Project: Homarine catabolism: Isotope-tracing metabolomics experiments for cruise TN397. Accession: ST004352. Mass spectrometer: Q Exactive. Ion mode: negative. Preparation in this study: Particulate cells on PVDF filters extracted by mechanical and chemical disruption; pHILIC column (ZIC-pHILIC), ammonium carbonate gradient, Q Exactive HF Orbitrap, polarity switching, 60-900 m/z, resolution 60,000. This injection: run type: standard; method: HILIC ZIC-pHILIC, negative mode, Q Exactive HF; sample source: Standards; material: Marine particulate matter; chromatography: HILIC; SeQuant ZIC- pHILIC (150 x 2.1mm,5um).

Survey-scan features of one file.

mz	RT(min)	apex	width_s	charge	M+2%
157.0114	11.73	5.6e4	44	-	-
114.0550	11.73	3.9e4	9	-	-
191.0933	11.75	5.0e4	42	-	-
128.0343	11.76	4.3e5	10	-	-
540.0544	11.76	1.2e5	16	-	-
214.0808	11.76	1.0e5	30	-	-
170.0453	11.78	1.1e5	12	-	-
93.0196	11.78	5.3e4	17	-	-
228.0361	11.78	4.9e4	6	-	-
664.1076	11.78	4.3e4	13	-	-
189.0541	11.78	3.9e4	8	-	-
144.0658	11.79	2.3e5	10	-	-
129.0296	11.79	5.6e4	65	-	-
80.0106	11.79	4.1e4	5	-	-
122.0349	11.81	2.9e5	12	-	-
137.0459	11.81	6.6e4	9	-	-
184.0623	11.81	6.3e4	29	-	-
256.2363	11.81	4.3e4	18	-	-
91.0210	11.82	2.3e5	102	-	-
61.0359	11.82	1.2e5	60	-	-
190.0606	11.82	6.0e4	17	-	-
107.0369	11.82	5.7e4	6	-	-
156.0559	11.82	5.5e4	27	-	-
200.0575	11.82	5.4e4	5	-	-
112.0394	11.82	4.9e4	68	-	-
113.0233	11.82	3.9e4	4	-	-
165.0187	11.84	1.3e5	32	-	-
140.0179	11.84	8.5e4	10	-	-
91.0389	11.84	5.5e4	17	-	-
311.9886	11.85	6.9e4	12	-	-
134.0463	11.85	4.3e4	13	-	-
191.9818	11.90	7.7e4	8	-	-
96.9763	11.91	3.5e5	24	-	-
142.0401	11.91	4.1e4	16	-	-
61.9981	11.93	1.6e5	21	-	-
174.9541	11.93	9.1e4	45	-	-
117.0911	11.93	5.3e4	90	-	-
283.6376	11.93	4.0e4	5	-	-
195.9055	11.93	3.9e4	7	-	-
226.8870	11.93	3.8e4	17	-	-
121.0397	11.94	1.7e5	16	-	-
164.0458	11.94	8.1e4	38	-	-
117.9277	11.94	6.4e4	49	-	-
210.0782	11.94	4.8e4	29	-	-
208.9342	11.98	6.0e4	23	-	-
80.0106	11.98	4.4e4	45	-	-
110.0237	11.99	6.7e4	49	-	-
151.0616	11.99	5.4e4	24	-	-
178.0616	11.99	4.8e4	9	-	-
122.0349	12.01	3.6e5	11	-	-
104.0243	12.01	7.7e4	12	-	-
94.0036	12.01	7.5e4	7	-	-
185.0826	12.01	6.3e4	18	-	-
79.9562	12.01	6.0e4	23	-	-
174.0779	12.01	5.7e4	14	-	-
146.0544	12.01	5.6e4	17	-	-
94.0400	12.01	5.2e4	6	-	-
115.0291	12.01	4.9e4	6	-	-
179.0568	12.01	4.6e4	15	-	-
85.0396	12.01	4.3e4	7	-	-
151.0506	12.02	4.1e4	6	-	-
76.9869	12.04	1.9e5	6	-	-
172.0623	12.04	1.2e5	6	-	-
162.0778	12.04	8.1e4	18	-	-
140.0457	12.04	7.9e4	24	-	-
183.0670	12.04	7.5e4	8	-	-
119.0604	12.04	6.5e4	16	-	-
201.0778	12.04	5.1e4	15	-	-
204.0888	12.04	4.4e4	8	-	-
214.0809	12.05	9.9e4	23	-	-
77.9685	12.05	6.1e4	53	-	-
78.9657	12.05	6.0e4	39	-	-
61.0270	12.07	1.1e5	10	-	-
96.9763	12.11	3.9e5	49	-	-
102.0549	12.13	2.3e5	15	-	-
61.0363	12.13	8.7e4	24	-	-
232.9245	12.13	8.6e4	35	-	-
212.9375	12.13	5.2e4	15	-	-
125.0711	12.13	4.7e4	11	-	-
134.0350	12.14	3.6e5	27	-	-
190.0730	12.14	8.3e4	60	-	-
165.0775	12.14	5.8e4	19	-	-
95.0603	12.14	5.5e4	20	-	-
174.0667	12.14	5.1e4	28	-	-
148.0620	12.14	4.9e4	23	-	-
167.0568	12.14	4.3e4	14	-	-
76.9868	12.16	2.1e5	4	-	-
158.0464	12.17	6.6e4	15	-	-
61.0040	12.19	6.1e4	10	-	-
169.0976	12.19	4.2e4	29	-	-
115.0291	12.19	3.8e4	6	-	-
66.0085	12.21	2.6e5	7	-	-
134.9596	12.24	1.9e5	72	-	-
173.9569	12.25	1.4e5	44	-	-
200.0412	12.25	1.0e5	13	-	-
113.0233	12.25	4.3e4	21	-	-
142.0500	12.27	6.7e4	15	-	-
116.0706	12.27	6.2e4	14	-	-
258.0323	12.27	5.6e4	10	-	-
155.9461	12.27	5.0e4	19	-	-
337.9058	12.27	4.4e4	11	-	-
194.9055	12.28	1.5e5	55	-	-
191.9751	12.28	3.9e4	6	-	-
112.0142	12.30	4.8e4	58	-	-
182.0428	12.30	3.9e4	9	-	-
210.0784	12.33	4.6e4	24	-	-
156.0559	12.34	5.9e4	21	-	-
96.9687	12.36	3.7e5	53	-	-
61.0368	12.36	7.4e4	18	-	-
225.0892	12.36	4.0e4	10	-	-
127.0502	12.38	5.8e4	17	-	-
148.0622	12.39	4.6e4	9	-	-
112.9845	12.39	4.1e4	6	-	-
152.9704	12.42	6.7e4	61	-	-
165.0775	12.44	5.1e4	24	-	-
151.0392	12.44	4.6e4	14	-	-
78.9657	12.44	4.1e4	6	-	-
98.0236	12.45	3.1e5	15	-	-
143.1069	12.45	1.3e5	142	-	-
662.1032	12.45	1.2e5	15	-	-
84.0272	12.45	5.2e4	19	-	-
116.0343	12.45	4.1e4	14	-	-
112.0393	12.47	4.3e5	10	-	-
214.0206	12.47	8.0e4	10	-	-
130.0500	12.47	4.2e4	6	-	-
84.0080	12.50	1.8e5	278	-	-
86.5156	12.50	1.6e5	8	-	-
84.0443	12.50	4.7e4	10	-	-
95.0603	12.50	4.4e4	20	-	-
162.0778	12.51	4.8e4	19	-	-
201.0777	12.51	4.1e4	6	-	-
61.0050	12.54	6.6e4	10	-	-
213.0736	12.58	8.8e4	9	-	-
158.0464	12.59	4.4e4	19	-	-
134.0463	12.64	5.1e4	12	-	-
558.0649	12.65	1.3e5	13	-	-
78.9177	12.65	5.8e4	68	-	-
192.9719	12.65	3.9e4	31	-	-
61.0271	12.67	1.0e5	8	-	-
61.0360	12.67	1.0e5	48	-	-
143.0706	12.67	4.6e4	12	-	-
228.0697	12.68	5.1e4	96	-	-
156.9426	12.68	4.6e4	67	-	-
94.9630	12.71	4.3e4	33	-	-
150.0301	12.75	6.0e4	23	-	-
185.0826	12.75	5.4e4	17	-	-
80.0106	12.75	4.8e4	17	-	-
214.0779	12.75	4.6e4	11	-	-
147.0294	12.76	3.9e4	24	-	-
210.9859	12.78	6.3e4	10	-	-
61.0011	12.79	3.6e5	3	-	-
191.9751	12.81	5.2e4	26	-	-
115.0031	12.81	3.8e4	21	-	-
214.0808	12.82	9.9e4	39	-	-
61.0041	12.82	9.7e4	13	-	-
188.0573	12.82	5.8e4	17	-	-
178.0616	12.82	5.2e4	18	-	-
176.0824	12.82	5.1e4	10	-	-
154.0613	12.82	4.2e4	16	-	-
93.0447	12.82	3.8e4	15	-	-
115.0292	12.82	3.8e4	9	-	-
117.0182	12.84	1.1e5	26	-	-
193.0727	12.84	4.9e4	6	-	-
117.0911	12.84	4.6e4	53	-	-
122.0349	12.85	3.2e5	17	-	-
108.0192	12.85	1.9e5	15	-	-
207.9769	12.85	9.3e4	8	-	-
200.0938	12.85	6.5e4	19	-	-
164.0822	12.85	6.5e4	14	-	-
135.0303	12.85	6.3e4	28	-	-
162.0778	12.85	5.8e4	6	-	-
225.0891	12.85	4.8e4	6	-	-
174.0666	12.85	4.7e4	25	-	-
158.0716	12.85	4.6e4	6	-	-
117.0448	12.85	4.4e4	14	-	-
174.0779	12.87	4.5e4	12	-	-
183.0671	12.87	4.5e4	46	-	-
61.0175	12.90	2.9e5	6	-	-
302.5338	12.90	2.5e5	14	-	-
237.0551	12.91	1.1e5	14	-	-
112.0142	12.91	4.7e4	22	-	-
61.0011	12.93	4.1e5	7	-	-
303.0353	12.95	5.1e4	8	-	-
206.1031	12.95	3.8e4	7	-	-
363.0788	12.96	7.1e4	10	-	-
204.0887	12.96	3.8e4	5	-	-
68.0242	12.98	5.6e4	13	-	-
107.0369	12.98	5.5e4	22	-	-
79.0289	12.98	4.6e4	20	-	-
66.0085	12.99	3.1e5	7	-	-
76.9868	13.01	1.8e5	13	-	-
94.0035	13.01	6.4e4	27	-	-
404.1048	13.01	6.2e4	8	-	-
137.0459	13.01	5.5e4	12	-	-
115.0502	13.01	4.3e4	39	-	-
103.9979	13.01	4.1e4	7	-	-
168.9901	13.02	1.8e5	10	-	-
61.0271	13.02	9.6e4	31	-	-
214.0803	13.04	9.4e4	44	-	-
78.9579	13.04	8.7e4	26	-	-
